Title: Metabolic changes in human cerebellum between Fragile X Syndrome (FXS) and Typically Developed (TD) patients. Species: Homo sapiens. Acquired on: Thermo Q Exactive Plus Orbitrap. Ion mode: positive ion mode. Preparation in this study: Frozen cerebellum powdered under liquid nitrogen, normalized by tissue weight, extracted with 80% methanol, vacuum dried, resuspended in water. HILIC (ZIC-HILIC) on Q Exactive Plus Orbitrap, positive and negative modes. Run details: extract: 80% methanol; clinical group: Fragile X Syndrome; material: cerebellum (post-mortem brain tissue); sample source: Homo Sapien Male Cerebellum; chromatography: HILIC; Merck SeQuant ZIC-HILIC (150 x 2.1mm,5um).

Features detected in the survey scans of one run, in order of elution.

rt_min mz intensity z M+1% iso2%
6.74 141.102 2.2e4 - - -
6.74 141.091 2.0e4 - - -
6.76 119.086 1.3e5 - - -
6.76 147.076 1.0e5 - - -
6.76 116.058 4.7e4 - - -
6.76 93.041 3.3e4 - - -
6.76 176.128 3.3e4 - - -
6.76 300.202 3.1e4 - - -
6.76 297.242 2.8e4 - - -
6.76 193.122 2.8e4 - - -
6.76 753.518 2.6e4 - - -
6.76 164.136 2.3e4 - - -
6.78 146.092 1.2e5 - - -
6.78 169.017 6.1e4 - - -
6.78 254.043 3.8e4 - - -
6.78 244.191 3.6e4 - - -
6.78 281.113 3.3e4 - - -
6.78 98.061 3.3e4 - - -
6.78 132.089 2.9e4 - - -
6.78 200.201 2.7e4 - - -
6.78 194.154 2.2e4 - - -
6.78 294.228 2.0e4 - - -
6.81 117.068 1.2e5 - - -
6.81 163.054 9.9e4 - - -
6.81 212.104 9.2e4 - - -
6.81 327.158 8.6e4 - - -
6.81 75.094 4.2e4 - - -
6.81 147.065 2.2e4 - - -
6.81 234.071 2.2e4 - - -
6.83 247.129 1.1e5 - - -
6.83 206.102 7.3e4 - - -
6.83 199.996 3.4e4 - - -
6.83 180.102 3.4e4 - - -
6.83 193.095 2.4e4 - - -
6.83 242.175 2.4e4 - - -
6.83 244.118 2.0e4 - - -
6.83 151.087 1.8e4 - - -
6.83 237.196 1.8e4 - - -
6.86 91.055 9.1e4 - - -
6.86 172.133 7.7e4 - - -
6.86 122.086 2.5e4 - - -
6.86 121.065 2.4e4 - - -
6.86 175.058 2.2e4 - - -
6.86 131.997 2.1e4 - - -
6.88 147.044 1.2e5 - - -
6.88 119.049 1.1e5 - - -
6.88 226.045 6.5e4 - - -
6.88 320.054 4.7e4 - - -
6.88 95.050 3.9e4 - - -
6.88 610.184 3.5e4 - - -
6.88 126.092 3.1e4 - - -
6.88 127.073 2.5e4 - - -
6.88 200.165 2.4e4 - - -
6.88 262.074 2.0e4 - - -
6.88 272.258 1.9e4 - - -
6.91 120.102 2.9e4 - - -
6.91 103.087 2.6e4 - - -
6.91 278.248 2.3e4 - - -
6.91 258.206 2.2e4 - - -
6.93 134.081 6.2e4 - - -
6.93 224.059 4.9e4 - - -
6.93 122.072 2.9e4 - - -
6.93 132.150 2.6e4 - - -
6.93 300.195 2.1e4 - - -
6.93 364.171 2.0e4 - - -
6.93 153.091 1.9e4 - - -
6.96 212.086 9.8e4 - - -
6.96 290.160 6.5e4 - - -
6.96 319.113 6.3e4 - - -
6.96 159.986 3.3e4 - - -
6.96 240.096 3.2e4 - - -
6.96 234.185 3.0e4 - - -
6.96 140.996 1.9e4 - - -
6.98 215.094 5.4e4 - - -
6.98 215.158 5.1e4 - - -
6.98 261.145 3.7e4 - - -
6.98 230.911 2.1e4 - - -
6.98 229.236 1.9e4 - - -
6.98 153.102 1.7e4 - - -
7.00 279.101 5.1e4 - - -
7.00 205.086 4.3e4 - - -
7.00 153.041 3.0e4 - - -
7.00 270.670 2.9e4 - - -
7.03 177.087 1.0e5 - - -
7.03 276.144 8.7e4 - - -
7.03 134.081 7.8e4 - - -
7.03 143.082 6.5e4 - - -
7.03 230.113 3.3e4 - - -
7.03 270.148 3.3e4 - - -
7.03 161.092 3.2e4 - - -
7.03 154.913 3.0e4 - - -
7.03 164.092 2.6e4 - - -
7.03 198.185 2.1e4 - - -
7.03 119.126 2.0e4 - - -
7.03 158.093 1.7e4 - - -
7.05 124.041 3.9e4 - - -
7.05 212.165 2.6e4 - - -
7.05 230.175 2.3e4 - - -
7.08 111.021 1.2e5 - - -
7.08 270.169 1.0e5 - - -
